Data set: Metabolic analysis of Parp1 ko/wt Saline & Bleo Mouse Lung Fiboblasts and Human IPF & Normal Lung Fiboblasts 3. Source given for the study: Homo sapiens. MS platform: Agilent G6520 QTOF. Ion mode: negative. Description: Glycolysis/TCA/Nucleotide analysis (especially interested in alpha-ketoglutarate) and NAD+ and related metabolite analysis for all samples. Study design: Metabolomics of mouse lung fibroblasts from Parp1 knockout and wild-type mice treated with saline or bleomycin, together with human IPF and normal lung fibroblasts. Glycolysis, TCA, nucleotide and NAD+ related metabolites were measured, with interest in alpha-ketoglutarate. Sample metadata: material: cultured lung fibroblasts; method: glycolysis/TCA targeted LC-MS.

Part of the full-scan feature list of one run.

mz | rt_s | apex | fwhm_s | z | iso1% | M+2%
709.939 | 1235 | 8.0e2 | 25 | - | - | -
121.030 | 1236 | 7.4e2 | 58 | - | - | -
223.017 | 1236 | 7.1e2 | 18 | - | - | -
434.901 | 1237 | 8.6e2 | 7 | - | - | -
96.970 | 1238 | 6.9e2 | 29 | - | - | -
194.907 | 1239 | 9.9e2 | 13 | - | - | -
259.021 | 1239 | 9.0e2 | 28 | - | - | -
248.040 | 1239 | 6.7e2 | 8 | - | - | -
233.923 | 1240 | 1.1e3 | 96 | - | - | -
398.953 | 1240 | 7.5e2 | 11 | - | - | -
150.945 | 1240 | 6.6e2 | 8 | - | - | -
270.876 | 1240 | 6.3e2 | 7 | - | - | -
434.898 | 1241 | 8.5e2 | 5 | - | - | -
130.087 | 1241 | 7.1e2 | 19 | - | - | -
299.003 | 1241 | 6.0e2 | 31 | - | - | -
450.874 | 1242 | 1.7e3 | 18 | - | - | -
340.993 | 1242 | 1.3e3 | 17 | - | - | -
157.120 | 1242 | 1.1e3 | 8 | - | - | -
157.124 | 1244 | 1.1e3 | 23 | - | - | -
114.925 | 1244 | 7.8e2 | 67 | - | - | -
305.026 | 1244 | 7.5e2 | 30 | - | - | -
248.045 | 1244 | 5.7e2 | 8 | - | - | -
284.267 | 1245 | 8.3e2 | 61 | - | - | -
1007.989 | 1245 | 5.9e2 | 26 | - | - | -
194.941 | 1246 | 7.2e2 | 11 | - | - | -
996.281 | 1247 | 7.6e2 | 7 | - | - | -
176.980 | 1247 | 6.9e2 | 8 | - | - | -
194.905 | 1247 | 6.6e2 | 11 | - | - | -
248.880 | 1248 | 9.9e2 | 34 | - | - | -
176.045 | 1248 | 8.5e2 | 30 | - | - | -
330.914 | 1249 | 1.2e3 | 24 | - | - | -
241.216 | 1249 | 8.5e2 | 34 | - | - | -
193.052 | 1249 | 7.3e2 | 23 | - | - | -
364.889 | 1249 | 6.0e2 | 80 | - | - | -
292.892 | 1250 | 7.3e2 | 56 | - | - | -
270.933 | 1251 | 1.1e3 | 13 | - | - | -
306.077 | 1252 | 1.2e3 | 6 | - | - | -
463.989 | 1252 | 7.7e2 | 20 | - | - | -
981.612 | 1252 | 7.6e2 | 9 | - | - | -
515.943 | 1252 | 6.9e2 | 14 | - | - | -
